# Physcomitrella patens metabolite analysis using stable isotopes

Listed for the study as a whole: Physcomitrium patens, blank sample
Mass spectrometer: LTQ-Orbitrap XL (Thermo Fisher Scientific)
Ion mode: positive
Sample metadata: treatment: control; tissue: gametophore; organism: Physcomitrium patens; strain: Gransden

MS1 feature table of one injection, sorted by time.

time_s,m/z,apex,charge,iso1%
399,705.185,3.4e4,-,-
399,765.206,3.3e4,-,-
399,250.074,2.9e4,-,-
399,874.252,2.2e4,-,-
399,203.563,1.7e4,-,-
399,532.638,1.6e4,-,-
399,240.052,1.4e4,-,-
402,1188.426,1.1e5,1,47
402,205.118,1.1e5,-,-
402,1171.399,9.8e4,1,38
402,451.109,8.2e4,2,32
402,587.230,7.8e4,1,22
402,543.132,5.9e4,-,-
402,532.136,5.3e4,-,-
402,900.204,4.5e4,-,-
402,945.270,3.2e4,1,51
402,622.168,2.8e4,-,-
402,319.114,2.7e4,-,-
402,267.624,2.4e4,-,-
402,865.247,2.1e4,2,69
402,443.123,1.6e4,-,-
404,280.051,1.0e5,-,-
404,558.088,6.5e4,-,-
404,603.153,5.3e4,-,-
404,1333.452,3.4e4,1,48
404,1350.478,3.4e4,1,52
404,527.158,2.3e4,-,-
404,529.134,2.1e4,-,-
404,272.065,2.1e4,-,-
404,302.046,1.5e4,-,-
404,936.340,1.5e4,-,-
404,133.059,1.4e4,-,-
404,351.078,1.4e4,-,-
406,189.039,9.0e4,-,-
406,613.162,5.2e4,2,43
406,175.108,3.6e4,-,-
406,694.188,2.7e4,2,67
406,295.619,2.1e4,-,-
406,1017.367,1.5e4,-,-
409,224.076,1.3e5,-,-
409,270.118,9.3e4,1,8
409,182.985,8.9e4,-,-
409,882.193,7.4e4,1,47
409,207.050,6.4e4,-,-
409,462.220,5.3e4,-,-
409,927.259,4.5e4,1,36
409,225.060,4.4e4,-,-
409,867.238,4.1e4,1,35
409,263.016,4.0e4,-,-
409,276.970,3.3e4,-,-
409,295.096,3.2e4,-,-
409,434.118,2.9e4,-,-
409,853.240,2.5e4,-,-
409,851.264,2.1e4,-,-
409,110.020,1.7e4,-,-
409,689.211,1.6e4,-,-
409,691.187,1.5e4,-,-
412,272.088,1.3e5,-,-
412,374.166,9.0e4,-,-
412,141.959,8.9e4,-,-
412,158.003,8.9e4,-,-
412,361.078,7.2e4,2,23
412,372.545,7.2e4,-,-
412,296.134,5.0e4,-,-
412,720.141,4.7e4,1,34
412,406.128,4.6e4,-,-
412,224.059,4.5e4,-,-
412,478.177,4.2e4,-,-
412,744.083,4.1e4,-,-
412,339.129,2.9e4,-,-
412,204.027,2.3e4,-,-
412,775.215,2.2e4,-,-
412,250.051,2.0e4,-,-
412,856.241,2.0e4,2,71
412,322.143,1.7e4,-,-
412,247.042,1.4e4,-,-
414,238.038,1.4e5,-,-
414,523.131,1.2e5,-,-
414,364.135,1.1e5,-,-
414,272.106,8.3e4,-,-
414,1044.246,7.9e4,-,-
414,158.961,7.9e4,-,-
414,222.097,3.6e4,-,-
414,191.954,2.6e4,-,-
414,209.964,2.4e4,-,-
416,232.129,9.7e4,-,-
416,304.162,9.2e4,-,-
416,110.149,8.9e4,-,-
416,130.050,6.7e4,-,-
416,1000.349,5.0e4,-,-
416,175.119,2.8e4,-,-
416,1081.878,2.8e4,-,-
416,1008.865,2.5e4,-,-
418,217.118,1.3e5,-,-
418,276.119,1.2e5,-,-
418,219.098,1.2e5,-,-
418,203.103,1.2e5,-,-
418,418.134,1.1e5,-,-
418,205.118,1.1e5,-,-
418,1477.494,9.2e4,1,57
418,268.086,8.9e4,-,-
418,359.677,8.6e4,-,-
418,295.156,7.8e4,-,-
418,901.303,7.7e4,2,82
418,197.107,7.4e4,-,-
418,386.650,6.8e4,-,-
418,244.093,6.7e4,-,-
418,325.043,6.7e4,-,-
418,344.155,6.6e4,-,-
418,820.276,6.4e4,2,76
418,1332.468,6.3e4,1,50
418,330.140,6.1e4,-,-
418,295.102,5.7e4,-,-
418,277.097,5.6e4,-,-
418,1297.431,5.5e4,-,-
418,739.251,3.6e4,-,-
418,909.817,3.3e4,-,-
418,212.113,3.1e4,-,-
418,235.169,2.8e4,-,-
418,492.193,2.7e4,-,-
418,180.087,2.3e4,-,-
418,210.061,2.3e4,-,-
418,188.620,2.2e4,-,-
418,188.616,2.1e4,-,-
418,446.151,2.0e4,-,-
418,188.645,1.9e4,-,-
418,222.061,1.8e4,-,-
418,766.209,1.6e4,-,-
418,578.707,1.4e4,-,-
420,240.121,1.1e5,-,-
420,982.330,9.7e4,2,76
420,377.048,9.3e4,-,-
420,449.188,8.3e4,-,-
420,842.278,8.2e4,-,-
420,344.134,7.5e4,-,-
420,1149.357,7.5e4,-,-
420,217.129,7.1e4,-,-
420,1063.357,6.5e4,2,78
420,162.076,6.0e4,-,-
420,364.065,4.4e4,-,-
420,698.235,4.0e4,-,-
420,130.086,3.6e4,-,-
420,360.140,3.5e4,-,-
420,189.123,3.1e4,-,-
420,224.128,3.0e4,-,-
420,539.101,2.9e4,-,-
420,384.150,2.8e4,-,-
420,188.623,2.6e4,-,-
420,188.634,2.5e4,-,-
420,197.691,2.5e4,-,-
420,290.135,2.4e4,-,-
420,188.630,2.4e4,-,-
420,188.637,2.3e4,-,-
420,188.627,2.2e4,-,-
420,188.641,2.1e4,-,-
420,188.613,2.0e4,-,-
420,244.129,2.0e4,-,-
420,188.610,1.9e4,-,-
420,310.150,1.8e4,-,-
420,188.648,1.7e4,-,-
420,188.607,1.5e4,-,-
420,217.598,1.5e4,-,-
422,278.573,1.4e5,2,21
422,410.670,9.9e4,2,34
422,238.092,6.6e4,-,-
422,346.125,5.0e4,-,-
422,177.043,5.0e4,-,-
422,367.117,4.1e4,-,-
422,392.004,4.0e4,-,-
422,438.009,3.9e4,-,-
422,688.078,3.1e4,-,-
422,339.102,2.7e4,-,-
422,356.129,2.4e4,-,-
422,631.094,2.3e4,-,-
422,746.249,1.9e4,-,-
422,554.057,1.9e4,-,-
422,428.037,1.6e4,-,-
422,578.805,1.4e4,-,-
425,613.159,1.1e5,1,20
425,308.081,9.1e4,-,-
425,618.224,6.3e4,1,28
425,233.113,4.6e4,-,-
425,530.057,4.2e4,-,-
425,152.055,3.9e4,-,-
425,118.091,3.7e4,-,-
425,227.983,3.5e4,-,-
425,303.130,3.5e4,-,-
425,135.029,3.4e4,-,-
425,663.247,3.2e4,-,-
425,162.112,2.9e4,-,-
425,285.119,2.8e4,-,-
425,378.151,1.9e4,-,-
425,578.789,1.7e4,-,-
425,230.984,1.5e4,-,-
427,460.203,1.1e5,-,-
427,154.002,6.5e4,-,-
427,508.364,2.7e4,-,-
427,277.936,2.7e4,-,-
427,221.013,2.1e4,-,-
427,578.231,1.7e4,-,-
427,186.040,1.6e4,-,-
429,342.140,6.4e4,-,-
429,204.992,5.0e4,-,-
429,263.087,4.1e4,-,-
429,175.108,4.1e4,-,-
429,180.127,4.0e4,2,11
429,291.020,2.8e4,-,-
429,118.090,2.5e4,-,-
429,234.954,2.3e4,-,-
429,313.143,2.2e4,-,-
429,420.173,2.2e4,-,-
429,259.140,2.0e4,-,-
429,193.068,1.6e4,-,-
429,118.082,1.6e4,-,-
432,220.118,5.9e4,-,-
432,237.019,3.9e4,-,-
432,187.135,3.7e4,-,-
432,128.018,3.5e4,-,-
432,203.139,3.2e4,-,-
432,249.206,2.8e4,-,-
432,373.263,2.5e4,-,-
432,190.029,2.2e4,-,-
432,211.019,2.2e4,-,-
432,275.980,1.8e4,-,-
432,359.248,1.7e4,-,-
432,463.131,1.5e4,-,-
434,195.088,9.5e4,-,-
434,279.159,2.9e4,-,-
434,531.065,2.4e4,-,-
434,381.079,2.1e4,-,-
434,255.232,1.9e4,-,-
434,149.003,1.5e4,-,-
434,116.510,1.4e4,-,-
436,171.149,1.3e5,-,-
436,141.959,1.0e5,-,-
436,163.133,7.1e4,-,-
436,371.316,4.0e4,-,-
436,436.342,3.5e4,1,26
436,180.159,1.8e4,-,-
436,190.071,1.8e4,-,-
436,147.076,1.7e4,-,-
436,554.176,1.7e4,1,33
436,381.096,1.5e4,-,-
439,172.060,3.6e4,-,-
442,195.026,1.8e4,-,-
442,219.538,1.6e4,-,-
444,241.050,4.4e4,-,-
444,136.004,3.1e4,-,-
444,273.077,2.4e4,-,-
444,135.065,2.4e4,-,-
444,297.118,1.6e4,-,-
447,182.985,1.2e5,1,5
447,314.145,1.2e5,1,11
447,113.964,2.2e4,-,-
447,229.155,1.7e4,-,-
447,259.061,1.7e4,-,-
450,283.263,4.3e4,-,-
450,110.020,2.7e4,-,-
450,563.231,2.1e4,-,-
452,251.016,3.8e4,-,-
455,202.180,1.2e5,1,10
455,279.970,6.5e4,1,6
458,214.004,1.7e4,-,-
463,276.970,3.6e4,1,8
463,113.133,3.5e4,-,-
468,182.985,1.2e5,-,-
468,141.959,1.1e5,-,-
468,274.176,1.9e4,-,-
471,186.956,6.6e4,-,-
476,170.081,3.6e4,1,8
481,182.985,1.1e5,-,-
481,158.003,9.2e4,1,4
481,186.956,8.4e4,-,-
481,195.088,8.3e4,-,-
481,256.129,7.1e4,-,-
481,119.107,5.6e4,-,-
484,171.149,1.0e5,-,-
486,217.106,1.3e5,2,17
489,300.129,1.2e5,1,9
489,150.058,5.1e4,-,-
489,328.160,4.8e4,1,13
491,182.985,1.2e5,-,-
491,684.256,2.7e4,1,27
491,277.103,2.5e4,1,10
494,238.074,9.6e4,1,7
497,292.133,1.7e4,1,13
497,305.146,1.7e4,1,9
499,119.107,5.7e4,-,-
499,283.102,2.4e4,-,-
502,121.050,2.1e4,-,-
505,158.003,8.0e4,-,-
505,177.039,2.5e4,-,-
505,339.092,1.6e4,1,15
510,829.282,4.8e4,1,35
513,846.308,4.0e4,1,34
518,405.162,3.0e4,1,12
521,649.219,3.2e4,1,26
526,186.956,1.4e5,1,4
526,191.954,5.8e4,-,-
528,119.107,5.9e4,-,-
531,182.985,1.3e5,-,-
531,171.149,9.5e4,-,-
531,158.003,8.8e4,-,-
539,256.082,1.0e5,1,10
544,158.003,8.7e4,-,-
544,193.034,5.4e4,1,5
544,175.024,4.6e4,1,5
544,337.975,3.3e4,1,9
547,141.959,1.4e5,-,-
547,287.980,3.6e4,1,6
547,372.545,1.4e4,2,25
552,182.985,1.2e5,-,-
552,535.188,1.4e4,1,22
555,107.070,3.6e4,-,-
555,124.097,2.5e4,-,-
555,245.045,1.5e4,-,-
558,163.133,5.1e4,-,-
560,158.003,7.9e4,-,-
566,153.127,4.2e4,-,-
568,129.127,2.0e4,-,-
582,209.964,1.0e5,-,-
582,184.986,3.5e4,-,-
582,163.940,3.3e4,-,-
582,255.988,2.4e4,-,-
582,219.949,2.2e4,-,-
582,154.159,2.1e4,-,-
582,172.170,2.0e4,-,-
582,303.884,1.4e4,-,-
582,135.945,1.4e4,-,-
584,1008.362,6.3e4,1,42
584,119.107,5.9e4,-,-
584,113.133,3.6e4,-,-
584,179.070,3.6e4,-,-
584,118.943,2.3e4,-,-
584,133.086,2.2e4,-,-
584,523.131,1.9e4,2,40
584,134.987,1.4e4,-,-
587,238.092,5.5e4,-,-
587,146.092,3.3e4,-,-
590,991.335,1.1e5,1,35
590,141.018,1.1e5,-,-
590,392.004,9.7e4,-,-
590,829.282,8.6e4,1,31
590,224.014,7.3e4,-,-
590,438.009,7.0e4,-,-
590,811.271,5.7e4,1,33
590,484.033,5.2e4,-,-
590,384.150,4.0e4,-,-
590,209.536,3.1e4,-,-
590,667.229,3.1e4,1,29
590,361.074,2.5e4,-,-
590,363.050,2.2e4,-,-
590,218.523,2.1e4,-,-
590,201.548,2.1e4,-,-
590,224.128,1.9e4,-,-
590,217.129,1.4e4,-,-
590,846.309,1.4e4,-,-
590,455.080,1.4e4,-,-
592,332.562,1.0e5,-,-
592,534.204,9.9e4,1,21
592,664.116,8.5e4,-,-
592,1170.414,6.3e4,1,55
592,1315.441,6.1e4,1,62
592,856.257,6.0e4,-,-
592,973.325,5.8e4,1,38
592,325.113,5.3e4,-,-
592,449.188,5.2e4,-,-
592,562.247,4.7e4,-,-
592,240.121,4.1e4,3,48
592,344.134,3.9e4,-,-
592,1135.377,3.4e4,-,-
592,303.130,3.2e4,-,-
592,554.057,3.1e4,-,-
592,278.036,3.1e4,-,-
592,649.219,3.1e4,1,31
592,364.065,3.0e4,-,-
592,901.303,2.5e4,2,92
592,1332.467,2.5e4,-,-
592,233.113,2.5e4,-,-
592,367.117,2.5e4,-,-
592,820.276,2.4e4,2,76
592,604.157,2.1e4,-,-
592,1477.493,2.0e4,-,-
592,377.048,2.0e4,-,-
592,685.183,2.0e4,-,-
592,487.166,2.0e4,-,-
592,285.119,1.9e4,-,-
592,333.063,1.9e4,-,-
592,359.677,1.9e4,-,-
592,909.816,1.8e4,-,-
592,220.118,1.7e4,-,-
592,766.209,1.7e4,-,-
592,250.038,1.7e4,-,-
592,397.127,1.6e4,-,-
592,446.150,1.6e4,-,-
592,684.256,1.6e4,-,-
592,505.176,1.5e4,-,-
594,663.198,4.7e4,1,27
594,680.224,3.8e4,-,-
594,217.598,2.8e4,-,-
